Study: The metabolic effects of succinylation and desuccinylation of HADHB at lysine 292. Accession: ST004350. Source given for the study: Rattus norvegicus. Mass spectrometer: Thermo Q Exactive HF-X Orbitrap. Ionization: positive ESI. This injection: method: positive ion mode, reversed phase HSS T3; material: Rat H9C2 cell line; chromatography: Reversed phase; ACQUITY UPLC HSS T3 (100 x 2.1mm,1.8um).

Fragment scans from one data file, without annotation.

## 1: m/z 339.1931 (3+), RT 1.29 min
[76.0398, 13.1], [81.0704, 11.8], [83.0859, 10.6], [84.0445, 11.8], [84.0809, 100.0], [86.0971, 75.6], [97.0294, 29.0], [97.1020, 10.0], [102.0551, 31.9], [129.1019, 86.4], [130.0501, 30.1], [136.0622, 43.5], [142.9477, 41.4], [143.1183, 13.0], [151.0862, 16.7], [164.9309, 9.9], [186.1250, 17.1], [197.1053, 15.2], [267.8839, 9.4], [268.8892, 11.1], [392.2490, 12.3], [399.2460, 16.7]

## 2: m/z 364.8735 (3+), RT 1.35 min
[84.0453, 28.0], [84.0816, 78.7], [114.0377, 39.5], [114.0546, 19.0], [129.1017, 75.3], [130.0505, 22.1], [132.0471, 20.8], [136.0621, 62.0], [138.0548, 29.1], [141.1029, 21.3], [147.1134, 21.6], [152.0574, 50.7], [162.0225, 28.1], [169.0965, 16.7], [199.1070, 39.9], [217.0635, 100.0], [227.1042, 17.6], [244.1673, 47.1], [263.8997, 42.9], [267.8842, 17.7], [281.9110, 66.1], [322.9141, 67.2]

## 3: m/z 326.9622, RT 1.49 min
[98.9840, 100.0], [136.0620, 2.0], [174.9917, 5.2], [233.0373, 1.1], [244.9311, 3.1], [246.9099, 3.7], [267.8832, 2.1], [285.9371, 2.0]

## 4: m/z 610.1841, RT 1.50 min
[73.0474, 88.0], [91.0578, 100.0], [97.0291, 4.4], [136.0618, 17.6], [149.0456, 24.4], [167.0546, 28.9], [221.0834, 19.6], [225.0426, 7.6], [239.0950, 31.9], [267.0012, 5.6], [268.9787, 12.8], [281.0495, 10.7], [283.0320, 6.9], [285.0099, 73.1], [286.0099, 7.2], [299.0624, 43.0], [344.9775, 11.9], [355.0696, 47.0], [356.0713, 5.6], [400.9889, 6.3], [402.9615, 4.8], [418.9962, 17.4]

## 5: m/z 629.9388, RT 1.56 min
[97.0290, 26.8], [112.1121, 1.3], [120.9664, 2.5], [129.1381, 2.6], [136.0619, 100.0], [137.0661, 1.6], [138.0551, 1.4], [152.0576, 1.5], [178.0712, 1.5], [184.0597, 2.7], [200.9314, 20.1], [203.2235, 1.5], [216.9881, 2.7], [249.0477, 6.4], [250.0937, 1.7], [296.9537, 3.2], [301.0217, 1.6], [316.9380, 1.5], [329.0190, 5.3], [347.0295, 9.1], [378.8962, 10.6], [426.9885, 5.5]

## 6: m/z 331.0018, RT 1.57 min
[70.0657, 2.5], [84.0445, 1.5], [84.0808, 4.2], [86.0970, 1.3], [98.9840, 100.0], [100.9887, 2.6], [110.0721, 1.2], [120.0814, 2.0], [129.1017, 1.9], [136.0619, 7.6], [164.9307, 6.6], [174.9919, 1.9], [176.9884, 2.9], [267.8933, 1.3], [301.0385, 1.1]

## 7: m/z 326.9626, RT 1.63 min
[98.9840, 100.0], [120.0814, 1.6], [136.0618, 2.3], [174.9914, 4.8], [233.0371, 1.1], [244.9339, 2.1], [246.9136, 3.1], [267.8834, 2.4], [285.9371, 1.7]

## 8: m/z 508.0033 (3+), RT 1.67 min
[112.0509, 2.3], [120.0815, 2.0], [136.0621, 100.0], [137.0644, 3.0], [148.0620, 1.5], [164.0567, 1.5], [210.0494, 1.4], [216.0271, 1.8], [232.0861, 1.8], [248.0765, 1.8], [262.0003, 1.8], [267.8510, 1.7], [312.0466, 2.3], [330.0642, 2.2], [348.0712, 4.7], [378.8962, 3.9], [393.9123, 2.6], [409.0651, 2.5], [410.0231, 7.4], [420.9901, 2.0], [428.0398, 3.9], [642.5957, 3.8]

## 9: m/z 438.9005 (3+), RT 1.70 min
[97.0292, 21.8], [102.0549, 43.1], [112.0866, 17.0], [115.0869, 22.4], [120.0801, 20.9], [129.1019, 18.8], [136.0622, 32.4], [181.0597, 25.1], [213.1219, 23.0], [217.0822, 33.8], [337.8199, 23.4], [339.9632, 100.0], [340.9680, 23.1], [357.5401, 24.3], [357.8814, 17.5], [378.8170, 28.2], [400.5583, 22.0], [415.7994, 22.0], [418.2311, 15.4], [438.9008, 20.0], [527.3023, 35.4], [527.7950, 16.7]

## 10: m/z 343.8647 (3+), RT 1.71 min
[84.0811, 100.0], [86.0602, 14.4], [86.0972, 67.2], [90.0552, 34.7], [102.0553, 30.6], [129.1020, 95.3], [130.0499, 17.5], [136.0622, 35.8], [141.1014, 10.1], [143.1183, 16.5], [151.0861, 14.7], [176.0905, 11.3], [186.1250, 14.5], [197.1045, 16.8], [226.0827, 14.0], [261.9047, 15.6], [263.1467, 38.3], [279.9137, 25.4], [302.0109, 10.4], [320.9176, 25.0], [399.2448, 14.0], [419.8518, 13.2]

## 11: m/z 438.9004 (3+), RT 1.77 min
[102.0551, 88.9], [106.0501, 34.8], [112.0878, 43.3], [115.0867, 66.7], [136.0622, 50.4], [181.0592, 100.0], [199.0710, 35.7], [217.0807, 93.3], [274.0361, 40.9], [339.9626, 75.8], [351.8677, 31.3], [357.5474, 96.0], [357.8814, 32.7], [371.5466, 31.7], [372.2010, 33.4], [378.8170, 32.4], [400.5580, 81.8], [400.8938, 44.8], [409.8924, 46.6], [438.9022, 46.6], [527.3011, 97.3], [527.7986, 49.0]

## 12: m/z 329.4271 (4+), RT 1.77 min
[98.9841, 100.0], [120.0815, 1.5], [121.0848, 1.1], [129.1014, 1.6], [136.0620, 2.6], [164.9309, 9.2], [174.9916, 10.0], [176.9890, 5.0], [265.1279, 1.3], [293.1198, 1.7], [311.1303, 2.3], [357.5447, 1.9]

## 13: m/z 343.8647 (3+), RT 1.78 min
[84.0809, 100.0], [86.0971, 67.7], [90.0552, 37.4], [102.0551, 35.6], [112.0395, 6.7], [115.0867, 10.3], [129.1019, 88.9], [130.0503, 17.5], [136.0623, 14.6], [141.1015, 8.3], [143.1184, 15.3], [151.0860, 15.4], [152.1441, 9.1], [186.1253, 18.1], [197.1049, 15.5], [263.1474, 11.9], [279.9162, 7.6], [300.1656, 6.7], [340.7010, 6.7], [385.2520, 7.5], [392.2480, 9.7], [399.2445, 17.3]

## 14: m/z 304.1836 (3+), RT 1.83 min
[70.0657, 100.0], [71.0693, 4.7], [72.0813, 14.8], [74.0604, 4.9], [84.0816, 42.5], [86.0971, 9.9], [110.0721, 3.9], [111.1168, 7.3], [115.0869, 10.7], [126.0911, 4.2], [129.1017, 60.4], [141.1030, 9.7], [155.1184, 4.3], [169.0959, 6.5], [200.1394, 9.6], [201.1243, 8.8], [209.1280, 12.0], [239.8990, 6.6], [280.9021, 6.1], [281.9007, 3.9], [297.1899, 5.6], [325.1871, 9.6]

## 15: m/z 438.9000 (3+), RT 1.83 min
[102.0551, 64.1], [112.0879, 32.5], [115.0869, 36.3], [116.0714, 27.2], [129.1019, 54.3], [136.0622, 100.0], [181.0623, 37.2], [181.0963, 26.5], [213.1248, 70.4], [217.0807, 60.9], [301.0385, 43.7], [337.8133, 32.3], [339.9631, 58.0], [351.8678, 23.6], [357.5474, 30.1], [378.8170, 24.3], [400.5583, 26.6], [410.2310, 30.6], [415.7994, 32.6], [438.9008, 45.9], [527.3007, 31.8], [527.7950, 33.9]

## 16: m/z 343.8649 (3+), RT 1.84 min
[72.0815, 7.0], [84.0809, 100.0], [86.0971, 71.2], [90.0552, 36.1], [102.0551, 34.7], [115.0870, 10.0], [129.1019, 95.0], [130.0504, 18.0], [136.0622, 9.3], [141.1015, 9.4], [143.1183, 18.5], [151.0862, 19.1], [152.1442, 13.1], [186.1251, 18.2], [197.1047, 17.1], [263.1467, 8.2], [300.1648, 8.4], [385.2535, 7.6], [392.2473, 10.5], [399.2455, 17.2], [405.2202, 6.4], [450.7745, 6.3]

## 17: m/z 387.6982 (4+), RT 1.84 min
[127.0862, 11.7], [129.1018, 11.8], [136.0620, 100.0], [164.0563, 24.2], [164.9309, 7.6], [175.1182, 13.4], [177.0651, 10.7], [178.0737, 8.2], [180.1138, 12.5], [181.0961, 14.3], [208.1085, 14.7], [209.0911, 15.5], [246.6315, 8.7], [248.0756, 13.8], [325.4273, 7.4], [378.6873, 12.9], [384.7643, 12.7], [395.2056, 10.4], [400.7804, 8.9], [402.7776, 56.2], [420.7848, 26.2], [549.2820, 21.9]

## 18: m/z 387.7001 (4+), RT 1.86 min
[127.0869, 10.9], [129.1020, 20.6], [136.0623, 100.0], [147.0767, 13.2], [155.0811, 8.9], [164.0564, 22.9], [164.9309, 8.5], [175.1195, 12.7], [177.0653, 8.8], [178.0712, 8.2], [180.1141, 9.7], [181.0959, 11.6], [208.1084, 15.8], [209.0918, 12.6], [248.0766, 14.1], [378.6908, 11.6], [384.7657, 11.9], [395.2010, 14.0], [402.7791, 63.4], [420.7859, 24.0], [440.7923, 7.6], [549.2830, 16.2]

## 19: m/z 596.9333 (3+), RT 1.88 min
[136.0620, 100.0], [173.0916, 3.5], [286.1398, 5.2], [330.8445, 29.4], [343.9135, 4.6], [348.8547, 5.1], [405.8688, 3.9], [407.8497, 17.4], [422.8683, 33.5], [423.8795, 6.8], [425.8606, 7.3], [453.7581, 3.1], [454.7559, 3.4], [470.7504, 6.6], [471.7607, 10.5], [472.7633, 5.3], [494.7552, 5.4], [495.7603, 14.0], [496.7578, 4.2], [511.7560, 4.0], [512.7635, 10.0], [513.7628, 4.9]

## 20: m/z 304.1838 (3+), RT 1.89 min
[70.0657, 100.0], [71.0693, 4.0], [72.0813, 11.7], [74.0604, 5.2], [84.0817, 39.0], [86.0969, 8.7], [111.1167, 4.4], [115.0869, 12.0], [126.0910, 8.2], [129.1018, 58.0], [141.1028, 8.2], [155.1180, 4.5], [169.0961, 6.5], [170.6212, 3.9], [200.1391, 11.9], [201.1219, 3.8], [203.1395, 8.9], [209.1271, 12.2], [280.9066, 4.6], [297.1897, 5.1], [325.1866, 8.1], [351.1997, 3.6]

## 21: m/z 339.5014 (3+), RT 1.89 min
[72.0814, 8.9], [74.0606, 8.3], [84.0444, 30.6], [84.0809, 33.9], [86.0975, 15.4], [106.9864, 15.0], [107.9944, 29.3], [110.0722, 48.5], [120.0815, 100.0], [121.0836, 9.1], [129.1016, 23.5], [130.0503, 49.0], [136.0622, 24.6], [136.0758, 12.2], [143.9749, 7.9], [145.0597, 24.2], [165.9704, 10.4], [166.0852, 9.7], [187.9648, 21.5], [199.0710, 7.7], [210.0134, 10.7], [211.0200, 11.9]

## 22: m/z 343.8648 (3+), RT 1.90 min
[72.0813, 39.4], [84.0453, 9.5], [84.0816, 100.0], [86.0970, 77.2], [90.0550, 30.6], [102.0551, 32.9], [115.0866, 12.2], [116.0708, 8.3], [129.1018, 93.7], [130.0502, 17.0], [136.0623, 31.7], [141.1030, 12.4], [143.1180, 15.3], [151.0857, 16.8], [152.1446, 8.4], [186.1244, 16.6], [197.1045, 16.1], [263.1465, 14.9], [279.9145, 8.3], [385.2556, 8.3], [392.2485, 13.6], [399.2466, 15.0]

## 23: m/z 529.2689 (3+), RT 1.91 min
[110.0721, 18.9], [127.0865, 35.6], [129.1020, 81.0], [136.0624, 100.0], [147.1131, 30.4], [155.0811, 29.4], [199.1072, 24.3], [200.9323, 37.6], [211.1184, 68.3], [227.1044, 25.1], [250.0937, 24.0], [280.8974, 37.2], [296.9538, 33.2], [316.2064, 17.0], [362.2010, 20.4], [399.2448, 31.1], [427.2444, 48.7], [463.8751, 20.0], [512.3282, 22.8], [626.3672, 27.8], [654.3699, 63.5], [706.3256, 26.2]

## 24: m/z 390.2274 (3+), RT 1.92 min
[84.0452, 98.5], [84.0816, 86.3], [86.0968, 76.3], [89.0715, 27.1], [97.0292, 14.6], [101.0717, 21.1], [102.0551, 17.7], [110.0721, 18.2], [129.1032, 78.3], [130.0501, 96.4], [136.0620, 100.0], [147.0767, 45.7], [147.1131, 17.3], [149.0240, 59.4], [161.1279, 15.9], [183.1490, 22.2], [194.1005, 14.7], [240.1350, 27.3], [250.8810, 18.6], [258.1820, 19.4], [268.8888, 44.4], [330.8445, 19.9]

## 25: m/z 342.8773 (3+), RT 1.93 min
[72.0814, 100.0], [73.0475, 10.4], [84.0448, 12.8], [84.0809, 74.1], [86.0970, 37.5], [90.0551, 9.1], [102.0551, 11.1], [112.0879, 9.9], [115.0869, 10.9], [116.0713, 11.0], [129.1019, 56.8], [130.0503, 10.8], [131.0816, 16.9], [136.0622, 26.9], [175.1187, 18.0], [176.0930, 9.4], [230.0012, 10.2], [263.1472, 20.4], [301.1394, 10.0], [344.9757, 18.4], [464.2745, 21.3], [464.7773, 12.2]

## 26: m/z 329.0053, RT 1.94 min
[70.0658, 4.1], [72.0814, 1.3], [84.0817, 2.7], [86.0970, 1.8], [98.9851, 100.0], [120.0815, 2.4], [129.1015, 1.7], [132.0814, 1.3], [136.0622, 2.1], [174.9915, 3.5], [176.9886, 1.8], [264.1243, 1.2], [292.1184, 1.3]

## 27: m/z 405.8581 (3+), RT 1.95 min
[84.0453, 39.7], [84.0816, 25.9], [86.0969, 18.8], [88.0400, 5.2], [97.0291, 100.0], [98.0321, 6.4], [102.0550, 22.5], [110.0721, 5.4], [112.0509, 8.0], [129.0656, 4.8], [129.1016, 30.5], [130.0504, 9.7], [136.0622, 21.9], [141.0655, 5.5], [164.9310, 8.3], [169.0612, 8.0], [182.0437, 9.3], [186.0868, 4.8], [199.0710, 6.8], [217.0800, 13.5], [226.1547, 10.5], [227.0676, 4.9]

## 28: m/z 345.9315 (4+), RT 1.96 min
[110.0721, 7.4], [120.0815, 8.6], [129.1020, 94.7], [130.0503, 7.4], [130.0646, 11.8], [136.0622, 78.5], [136.0758, 44.8], [137.0644, 11.5], [175.0864, 7.0], [185.1665, 7.1], [186.1250, 7.9], [222.8981, 7.9], [263.8993, 64.4], [264.0843, 27.6], [264.9106, 8.7], [267.8829, 20.4], [281.9104, 100.0], [304.8987, 15.6], [322.9151, 99.3], [323.9138, 8.2], [402.7792, 10.1], [482.7737, 7.6]

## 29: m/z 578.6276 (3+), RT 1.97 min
[126.0547, 8.9], [129.0656, 5.8], [129.1018, 31.8], [130.0502, 26.1], [136.0620, 100.0], [147.0764, 23.0], [164.0567, 9.5], [167.0545, 6.0], [187.1075, 6.2], [189.1238, 6.1], [213.0885, 5.4], [239.0957, 5.1], [253.0925, 6.7], [285.0089, 11.1], [286.0099, 8.3], [299.0634, 8.8], [330.8441, 35.9], [348.8546, 5.0], [355.0709, 7.3], [356.0703, 11.8], [407.8519, 15.2], [425.8537, 5.3]

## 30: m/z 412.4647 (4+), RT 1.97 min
[120.0801, 10.2], [129.1018, 100.0], [130.0503, 69.7], [136.0623, 70.0], [136.0741, 11.5], [147.0765, 40.0], [155.0811, 11.6], [157.0971, 10.2], [177.0324, 12.7], [180.0154, 15.3], [183.1490, 12.6], [186.1250, 16.5], [195.0767, 9.3], [223.1556, 11.8], [225.0971, 10.7], [251.1500, 8.5], [253.0925, 24.7], [254.1244, 12.6], [283.0423, 11.7], [283.1395, 8.4], [350.1453, 9.9], [429.7578, 8.9]
